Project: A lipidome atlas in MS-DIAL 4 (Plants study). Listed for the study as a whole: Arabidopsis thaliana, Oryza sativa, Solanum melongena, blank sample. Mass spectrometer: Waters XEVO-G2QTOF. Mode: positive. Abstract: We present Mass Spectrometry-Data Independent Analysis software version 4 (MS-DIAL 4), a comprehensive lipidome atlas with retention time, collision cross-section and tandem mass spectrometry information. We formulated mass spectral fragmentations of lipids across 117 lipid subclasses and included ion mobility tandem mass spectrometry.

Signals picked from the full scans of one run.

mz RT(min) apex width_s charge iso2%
627.5708 5.84 2.0e3 6 1 -
449.3390 5.84 1.7e3 9 - -
448.8394 5.84 1.7e3 9 - -
568.4314 5.84 1.5e3 17 - -
551.4294 5.84 1.4e3 22 - -
597.4773 5.84 6.1e2 12 - -
581.5221 5.84 5.8e2 23 - -
909.5435 5.84 3.4e2 6 - -
170.1292 5.86 1.8e3 48 - -
425.7949 5.86 1.4e3 28 2 -
615.5719 5.86 1.3e3 15 - -
904.5598 5.86 1.2e3 4 - -
427.3791 5.86 1.1e3 42 - -
802.6188 5.86 1.1e3 8 - -
195.1204 5.86 6.0e2 17 - -
716.5142 5.86 4.1e2 11 - -
808.5531 5.86 3.4e2 22 - -
425.7993 5.89 1.9e3 17 2 -
961.6271 5.89 7.3e2 7 - -
1000.6315 5.91 2.2e3 5 1 -
395.3675 5.91 1.6e3 5 - -
582.5390 5.91 1.4e3 8 - -
279.1594 5.91 1.1e3 60 - -
190.9572 5.91 1.1e3 44 - -
129.1042 5.91 7.2e2 41 - -
885.5553 5.91 6.9e2 12 - -
1032.8329 5.91 5.5e2 13 - -
614.5691 5.93 2.3e3 10 - -
766.0208 5.93 8.5e2 25 - -
901.5442 5.95 1.3e3 11 - -
554.4412 5.95 1.2e3 5 - -
645.5455 5.95 1.1e3 7 - -
782.5627 5.95 8.5e2 54 - -
826.6183 5.95 6.6e2 9 - -
111.0904 5.95 5.8e2 16 - -
712.4807 5.95 5.8e2 15 - -
764.5342 5.95 5.8e2 25 - -
761.2045 5.95 4.4e2 6 - -
799.5344 5.95 2.7e2 10 - -
697.6490 5.98 2.4e3 6 - -
592.5655 5.98 8.5e2 14 - -
171.1495 5.98 8.0e2 37 - -
681.5943 5.98 6.8e2 9 - -
573.5228 5.98 5.7e2 32 - -
785.5668 5.98 4.7e2 12 - -
428.3847 5.98 2.9e2 12 - -
668.6144 6.01 2.3e3 12 1 -
705.6095 6.01 2.0e3 10 - -
756.5505 6.01 1.3e3 14 - -
425.3729 6.01 7.6e2 9 - -
536.4300 6.01 7.5e2 18 - -
907.5123 6.01 7.1e2 9 - -
908.5305 6.01 6.5e2 28 - -
655.5815 6.01 5.8e2 11 - -
393.2898 6.01 4.6e2 41 - -
888.7358 6.04 1.8e3 7 - -
1007.7226 6.04 1.6e3 9 - -
855.6648 6.04 1.5e3 21 - -
631.5530 6.04 1.3e3 8 - -
449.3318 6.04 1.2e3 13 - -
167.0372 6.04 6.9e2 16 - -
151.0994 6.04 4.4e2 9 - -
571.4456 6.04 4.0e2 13 - -
823.6504 6.09 2.0e3 21 1 -
688.4872 6.09 6.0e2 21 - -
767.0251 6.09 5.8e2 21 - -
872.0343 6.12 1.4e3 14 - -
785.6611 6.15 2.0e3 12 - -
877.5804 6.15 1.8e3 14 - -
1458.9463 6.15 1.2e3 12 - -
588.5030 6.15 1.2e3 8 - -
909.5284 6.15 1.0e3 28 - -
907.5410 6.15 8.4e2 16 - -
749.6380 6.15 5.4e2 16 - -
563.4974 6.15 4.8e2 16 - -
338.3386 6.15 3.5e2 18 - -
593.2795 6.18 2.1e3 16 - -
1029.7973 6.18 1.5e3 20 - -
977.7605 6.18 1.1e3 10 - -
690.5056 6.18 7.7e2 35 - -
114.0905 6.18 3.7e2 25 - -
593.5440 6.21 1.5e3 10 - -
619.5826 6.21 1.2e3 10 - -
784.5521 6.21 7.8e2 32 - -
419.3088 6.24 9.3e2 14 - -
868.6920 6.24 5.7e2 9 - -
778.5511 6.24 3.5e2 16 - -
409.4359 6.28 1.8e3 13 - -
683.6129 6.32 2.1e3 9 - -
877.5588 6.32 8.1e2 14 - -
601.5600 6.32 5.6e2 12 - -
393.2835 6.32 4.2e2 12 - -
895.5423 6.35 2.6e3 11 1 -
600.5481 6.35 1.6e3 6 - -
610.5691 6.35 1.4e3 18 - -
171.1478 6.35 1.2e3 17 - -
714.5016 6.35 1.0e3 37 - -
758.5525 6.35 1.0e3 24 - -
892.5417 6.35 8.6e2 12 - -
699.6592 6.35 4.9e2 15 - -
